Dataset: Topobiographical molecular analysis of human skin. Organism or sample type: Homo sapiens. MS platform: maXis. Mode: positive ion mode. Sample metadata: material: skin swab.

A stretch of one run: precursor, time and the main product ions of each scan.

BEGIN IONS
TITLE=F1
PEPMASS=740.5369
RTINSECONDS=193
233.187 45
251.199 67
308.219 79
326.231 129
327.236 71
344.240 80
362.253 606
363.255 184
380.202 71
382.219 523
383.224 76
384.235 999
385.240 50
400.204 53
END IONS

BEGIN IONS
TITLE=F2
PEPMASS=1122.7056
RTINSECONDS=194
338.197 28
356.208 35
398.182 24
400.200 999
401.204 207
402.204 29
404.194 28
759.434 21
761.443 501
762.447 163
763.451 63
767.431 24
END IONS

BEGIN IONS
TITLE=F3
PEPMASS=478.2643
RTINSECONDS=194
121.041 803
139.046 959
236.195 744
282.201 861
297.155 764
326.235 587
327.233 705
332.190 607
460.250 587
461.274 626
462.265 685
463.282 999
475.338 685
476.342 607
END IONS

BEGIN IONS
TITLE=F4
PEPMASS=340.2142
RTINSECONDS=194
163.075 175
229.155 76
247.168 216
248.169 59
249.186 128
250.186 61
265.178 94
266.176 63
267.195 196
284.183 59
322.200 86
324.216 127
338.109 76
338.193 999
END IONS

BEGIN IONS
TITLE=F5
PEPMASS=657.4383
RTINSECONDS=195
266.177 25
298.199 34
300.220 34
318.228 54
320.180 38
322.195 27
324.174 24
337.179 24
338.193 585
339.197 166
340.208 999
341.214 227
342.218 44
398.185 25
END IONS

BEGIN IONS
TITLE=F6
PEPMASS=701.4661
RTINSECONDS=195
307.186 42
308.201 29
326.230 33
338.192 208
339.198 127
340.208 80
341.208 47
345.250 30
356.167 29
381.206 37
382.221 728
383.224 195
384.236 999
385.238 279
END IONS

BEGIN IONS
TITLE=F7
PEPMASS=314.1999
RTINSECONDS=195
105.032 302
149.059 999
150.063 265
157.087 138
186.129 153
187.157 186
214.138 157
221.153 294
223.169 253
239.163 160
268.186 134
278.184 138
296.189 153
298.200 406
END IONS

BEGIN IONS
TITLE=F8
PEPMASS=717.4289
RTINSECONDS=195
224.096 177
242.105 109
268.121 126
336.175 119
338.195 184
344.247 109
356.210 166
362.253 166
398.185 431
399.182 194
400.202 999
401.208 162
715.403 147
717.422 553
END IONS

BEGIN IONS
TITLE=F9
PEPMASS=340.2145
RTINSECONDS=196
163.075 147
229.155 81
247.168 283
249.185 167
265.179 93
266.177 97
267.197 266
268.196 116
320.188 107
322.202 77
324.219 122
338.104 84
338.193 999
340.211 971
END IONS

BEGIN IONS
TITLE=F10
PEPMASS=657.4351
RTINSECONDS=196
257.066 112
298.199 248
299.205 115
318.227 131
326.229 109
338.193 999
339.197 254
340.210 505
341.219 112
344.244 139
362.254 153
382.223 150
384.233 158
385.237 109
END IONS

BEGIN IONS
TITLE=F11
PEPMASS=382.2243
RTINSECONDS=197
112.007 19
166.053 24
214.142 22
251.204 42
280.224 20
307.186 25
308.217 42
309.196 22
326.234 99
327.233 29
362.192 51
364.205 30
380.205 295
382.220 999
END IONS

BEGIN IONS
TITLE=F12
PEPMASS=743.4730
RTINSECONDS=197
307.187 52
309.202 38
344.244 27
362.258 57
366.218 28
368.194 38
380.204 95
381.206 25
382.219 640
383.223 143
384.235 999
385.238 181
386.242 23
END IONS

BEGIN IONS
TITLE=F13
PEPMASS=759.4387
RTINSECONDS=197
238.112 248
256.122 288
260.115 141
266.140 134
268.123 164
284.152 170
320.187 127
338.200 177
398.184 659
399.191 164
400.202 999
401.201 132
757.417 185
759.433 475
END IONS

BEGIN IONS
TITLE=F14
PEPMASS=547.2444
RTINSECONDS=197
105.064 292
133.054 366
133.959 317
151.991 305
241.048 292
246.172 305
251.205 305
305.135 292
337.102 999
386.161 329
398.171 329
455.435 305
503.519 317
526.486 317
END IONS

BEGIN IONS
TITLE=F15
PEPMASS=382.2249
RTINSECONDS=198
200.122 127
251.200 313
252.209 205
256.123 186
274.125 109
282.138 121
286.126 183
308.219 242
326.230 438
328.237 109
362.194 276
363.193 174
364.206 382
380.202 999
END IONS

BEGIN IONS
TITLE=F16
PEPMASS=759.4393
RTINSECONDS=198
224.096 317
226.106 162
238.111 178
254.108 361
256.121 260
266.138 285
272.118 162
284.151 325
338.200 237
354.193 162
382.219 164
398.183 856
400.200 999
401.202 342
END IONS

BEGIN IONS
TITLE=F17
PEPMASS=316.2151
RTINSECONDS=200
91.055 140
105.034 223
123.116 134
149.059 628
189.163 301
203.118 118
205.157 247
207.175 478
223.171 620
252.188 140
282.205 999
283.208 220
298.200 295
300.215 199
END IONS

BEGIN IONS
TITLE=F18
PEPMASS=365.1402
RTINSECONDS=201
205.192 47
215.182 60
233.187 62
234.195 50
242.160 46
251.197 92
252.203 60
280.228 54
308.224 74
309.226 68
326.230 174
327.235 132
328.240 59
365.137 999
END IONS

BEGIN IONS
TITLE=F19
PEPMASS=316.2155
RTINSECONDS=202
121.102 265
149.059 999
165.126 215
187.147 252
189.162 392
205.159 382
207.174 496
223.169 755
240.161 371
252.196 382
280.190 456
282.207 986
283.209 257
298.199 750
END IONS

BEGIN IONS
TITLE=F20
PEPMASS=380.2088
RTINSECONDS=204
194.087 57
265.217 74
303.781 57
324.248 72
325.239 65
341.244 93
342.226 72
343.246 78
362.192 720
363.194 166
364.206 215
365.211 97
378.157 59
380.206 999
END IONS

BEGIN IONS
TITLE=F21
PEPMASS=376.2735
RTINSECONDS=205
247.204 231
265.215 711
267.197 160
283.228 139
294.242 118
322.240 194
323.229 147
324.217 142
325.237 178
340.214 280
340.248 999
341.248 176
342.226 113
358.251 160
END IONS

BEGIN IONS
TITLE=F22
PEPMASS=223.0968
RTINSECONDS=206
91.057 67
95.088 91
109.103 74
112.087 58
121.099 56
141.961 100
147.117 85
161.103 60
174.994 58
190.105 62
205.158 78
210.118 60
221.189 87
223.093 999
END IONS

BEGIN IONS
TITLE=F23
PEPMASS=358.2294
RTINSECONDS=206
105.033 300
151.113 223
163.074 999
200.128 176
247.167 260
249.184 603
251.198 186
254.137 180
267.194 310
306.204 330
322.201 366
324.216 416
326.234 173
342.228 196
END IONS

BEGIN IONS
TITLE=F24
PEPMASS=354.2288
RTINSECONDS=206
110.065 74
119.079 71
123.118 71
133.104 71
163.075 83
240.160 117
244.064 86
277.126 86
281.192 108
334.165 89
338.157 83
352.168 203
352.210 126
354.224 999
END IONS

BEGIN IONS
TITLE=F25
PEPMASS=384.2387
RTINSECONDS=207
228.125 12
229.125 8
251.199 9
275.201 13
293.211 16
309.203 14
326.226 13
340.167 9
350.232 28
352.244 9
364.203 22
368.245 16
382.218 282
384.235 999
END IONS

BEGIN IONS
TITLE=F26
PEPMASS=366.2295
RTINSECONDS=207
244.143 217
251.198 333
252.203 644
253.203 300
261.151 250
270.211 339
271.212 261
327.234 444
328.239 450
346.195 311
349.214 239
350.238 217
364.212 367
366.225 999
END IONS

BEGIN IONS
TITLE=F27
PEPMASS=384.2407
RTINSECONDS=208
171.102 13
224.094 10
228.124 16
251.196 12
293.207 23
307.199 11
309.201 15
350.230 36
382.219 491
384.236 999
END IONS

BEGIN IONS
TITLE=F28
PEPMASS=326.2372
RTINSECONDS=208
109.102 190
121.104 274
135.119 183
147.119 172
149.132 300
205.191 205
215.177 421
233.189 597
249.182 359
251.199 999
280.229 355
308.221 501
324.216 322
326.233 637
END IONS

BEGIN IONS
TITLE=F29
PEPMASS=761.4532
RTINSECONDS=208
224.099 262
242.106 294
250.113 193
252.126 420
254.106 269
270.137 775
384.238 228
398.185 749
398.248 215
399.185 212
400.198 999
401.204 269
759.427 607
761.447 559
END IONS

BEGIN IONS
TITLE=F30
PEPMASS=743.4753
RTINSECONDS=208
242.113 56
252.129 61
260.107 55
270.140 62
309.199 53
364.259 53
380.208 65
382.218 946
383.227 290
384.234 999
385.235 161
386.246 70
400.196 69
410.248 62
END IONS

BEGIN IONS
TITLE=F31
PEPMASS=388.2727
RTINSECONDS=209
105.068 173
147.119 138
171.099 173
176.153 161
185.137 177
240.160 169
241.194 157
259.202 322
277.215 598
278.217 220
279.226 193
352.247 999
353.250 315
385.238 193
END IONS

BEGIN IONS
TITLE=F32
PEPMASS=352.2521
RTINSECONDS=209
112.085 316
133.100 329
142.050 405
165.130 341
223.169 341
224.168 493
226.057 354
240.162 468
251.197 329
260.209 455
277.217 721
278.219 481
334.205 582
352.248 999
END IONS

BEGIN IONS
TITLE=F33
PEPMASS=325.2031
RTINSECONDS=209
107.087 180
109.102 207
133.102 180
145.103 214
215.180 277
216.183 169
233.190 913
249.187 287
251.199 774
252.200 166
278.205 180
280.223 242
308.222 425
325.198 999
END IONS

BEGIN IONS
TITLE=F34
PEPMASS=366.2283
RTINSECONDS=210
163.113 100
183.116 70
189.166 76
230.141 73
249.120 100
251.199 115
327.231 109
328.242 128
346.202 167
348.213 161
353.206 76
356.206 70
364.212 401
366.226 999
END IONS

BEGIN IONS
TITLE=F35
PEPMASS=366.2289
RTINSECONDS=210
123.113 264
169.097 264
201.058 255
272.219 255
275.204 401
327.232 587
328.238 362
346.198 323
346.228 441
348.212 881
348.762 264
349.228 529
350.230 333
364.209 999
END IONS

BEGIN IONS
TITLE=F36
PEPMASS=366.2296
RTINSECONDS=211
99.080 238
185.097 238
204.069 276
234.189 409
251.199 637
252.202 999
253.206 476
293.184 238
309.231 409
327.234 447
328.237 827
348.214 732
349.224 371
364.207 599
END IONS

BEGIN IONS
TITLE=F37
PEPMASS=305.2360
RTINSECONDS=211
93.069 110
95.084 106
109.102 124
135.113 212
151.114 136
159.119 99
181.123 122
189.163 106
213.163 124
215.178 150
233.188 440
251.200 999
252.201 239
269.214 113
END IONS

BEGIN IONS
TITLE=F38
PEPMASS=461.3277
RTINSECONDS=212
251.203 126
280.225 117
291.231 156
308.220 999
309.226 328
326.234 477
327.232 156
344.244 162
408.304 110
425.299 234
426.308 114
443.309 159
444.314 126
461.328 110
END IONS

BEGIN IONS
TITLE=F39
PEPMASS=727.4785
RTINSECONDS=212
309.200 108
326.230 130
327.232 133
344.241 304
345.244 188
362.254 476
363.256 262
364.206 107
366.222 149
382.217 173
383.224 99
384.235 999
385.239 303
410.251 128
END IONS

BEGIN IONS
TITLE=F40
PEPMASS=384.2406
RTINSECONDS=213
188.128 11
252.197 11
266.216 11
275.201 35
281.142 12
308.219 15
309.203 34
326.231 28
350.222 14
351.248 11
365.163 11
368.236 24
382.220 263
384.236 999
END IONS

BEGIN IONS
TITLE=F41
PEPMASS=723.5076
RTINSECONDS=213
251.199 110
326.231 201
327.237 176
344.244 399
345.250 190
360.239 158
362.253 999
363.258 164
364.211 104
366.224 194
380.201 110
382.220 325
383.216 102
384.236 630
END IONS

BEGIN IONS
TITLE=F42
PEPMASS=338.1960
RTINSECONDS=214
95.086 30
153.091 32
156.065 49
163.107 32
165.082 31
203.118 32
205.161 30
247.164 35
265.211 32
306.202 32
320.165 32
321.225 41
336.176 104
338.193 999
END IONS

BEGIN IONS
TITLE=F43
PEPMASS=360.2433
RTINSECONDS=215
105.033 534
163.074 999
164.078 158
203.177 239
230.141 192
231.172 151
249.185 702
250.188 175
267.197 239
306.208 217
324.216 646
325.219 217
326.232 197
342.223 190
END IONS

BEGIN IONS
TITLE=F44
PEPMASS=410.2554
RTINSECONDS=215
109.103 75
141.120 81
151.049 78
157.959 75
225.119 81
237.048 78
239.092 78
241.014 78
333.115 78
336.158 85
372.176 78
407.288 91
408.231 199
410.252 999
END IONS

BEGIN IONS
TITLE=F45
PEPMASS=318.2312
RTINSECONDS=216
109.100 221
121.099 275
123.115 231
169.122 205
189.164 775
205.158 237
207.173 398
223.169 278
225.183 999
226.189 291
243.194 746
254.209 262
282.205 677
300.215 598
END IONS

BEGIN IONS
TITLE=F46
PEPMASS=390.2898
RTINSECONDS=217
214.145 132
261.220 228
277.214 177
279.232 447
282.208 147
297.254 126
308.255 135
336.250 417
337.255 135
352.244 597
353.251 126
354.261 999
355.264 420
372.279 126
END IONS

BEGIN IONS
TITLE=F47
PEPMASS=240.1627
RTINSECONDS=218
91.054 120
105.032 217
105.068 198
119.085 146
121.098 140
123.119 130
145.100 126
147.117 999
148.115 152
165.127 610
189.162 143
194.155 285
195.156 162
240.160 448
END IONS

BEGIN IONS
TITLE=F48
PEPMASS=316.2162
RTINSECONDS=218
121.102 408
149.059 354
177.162 541
187.146 277
195.176 299
205.157 868
207.173 262
223.168 999
225.185 326
243.194 450
280.191 289
282.205 487
283.208 257
298.201 606
END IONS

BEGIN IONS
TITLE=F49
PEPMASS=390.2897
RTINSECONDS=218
200.126 71
242.171 55
261.220 186
262.223 62
277.217 131
279.230 770
280.234 101
308.257 132
336.250 457
337.258 156
352.250 128
353.250 96
354.263 999
355.266 208
END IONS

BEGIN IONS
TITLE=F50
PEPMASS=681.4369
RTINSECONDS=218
240.157 35
326.233 58
327.233 41
336.179 57
337.106 52
338.194 195
340.207 325
341.210 35
348.216 78
364.208 75
365.134 103
366.225 999
367.228 263
382.220 48
END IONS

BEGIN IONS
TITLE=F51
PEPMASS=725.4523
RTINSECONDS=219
234.113 85
248.127 68
266.145 77
366.223 276
367.234 76
380.207 68
382.219 999
383.217 218
384.233 185
390.286 81
408.237 102
410.250 283
412.266 260
413.270 126
END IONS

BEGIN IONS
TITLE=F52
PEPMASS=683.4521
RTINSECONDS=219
240.159 223
308.219 152
324.217 92
326.232 486
338.192 228
339.197 105
340.209 701
341.212 199
364.207 465
366.225 999
367.228 397
368.234 132
382.220 147
412.269 92
END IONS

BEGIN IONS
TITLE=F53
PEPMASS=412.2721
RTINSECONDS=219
173.985 30
183.997 28
222.155 31
251.194 51
278.182 30
296.184 35
297.153 31
310.178 32
328.161 55
343.166 33
372.138 31
387.243 28
410.251 356
412.267 999
END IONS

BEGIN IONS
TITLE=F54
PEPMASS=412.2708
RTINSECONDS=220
116.073 40
127.056 41
154.129 43
200.162 40
226.102 38
237.171 41
252.198 48
256.136 40
350.234 40
364.187 46
368.190 40
409.250 40
410.251 437
412.266 999
END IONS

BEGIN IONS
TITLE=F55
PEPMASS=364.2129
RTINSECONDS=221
205.193 198
230.139 652
233.188 120
244.151 126
251.199 522
260.143 124
262.139 118
308.224 367
326.234 535
327.239 142
346.199 173
348.217 198
349.221 178
364.210 999
END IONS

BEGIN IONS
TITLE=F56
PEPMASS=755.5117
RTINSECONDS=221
335.219 40
338.230 41
364.209 80
366.222 254
394.257 43
408.226 45
410.250 369
411.260 159
412.193 36
412.266 999
413.271 274
414.178 44
414.244 43
416.171 54
END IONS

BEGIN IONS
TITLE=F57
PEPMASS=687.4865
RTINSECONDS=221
121.102 53
147.117 66
215.179 47
233.190 71
240.159 999
241.161 148
254.175 90
308.221 270
309.225 71
324.216 62
326.233 944
327.235 247
344.242 98
346.256 37
END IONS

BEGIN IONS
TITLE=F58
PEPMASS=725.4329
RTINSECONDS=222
234.112 209
252.129 326
296.114 216
320.198 175
365.206 179
366.222 999
367.228 288
380.171 237
382.196 882
383.196 316
384.235 882
385.237 179
412.265 244
725.423 563
END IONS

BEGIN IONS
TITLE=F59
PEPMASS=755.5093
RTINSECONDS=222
353.230 34
364.210 71
366.227 189
367.226 68
368.235 41
391.293 40
408.243 40
410.249 443
411.253 98
412.267 999
413.273 208
414.159 35
414.273 40
416.184 37
END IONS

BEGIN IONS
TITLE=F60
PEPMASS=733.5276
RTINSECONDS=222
123.120 207
147.116 207
240.158 557
308.219 227
326.232 707
327.240 221
344.240 262
346.260 270
354.267 663
370.260 399
372.273 532
388.275 300
390.283 999
391.287 309
END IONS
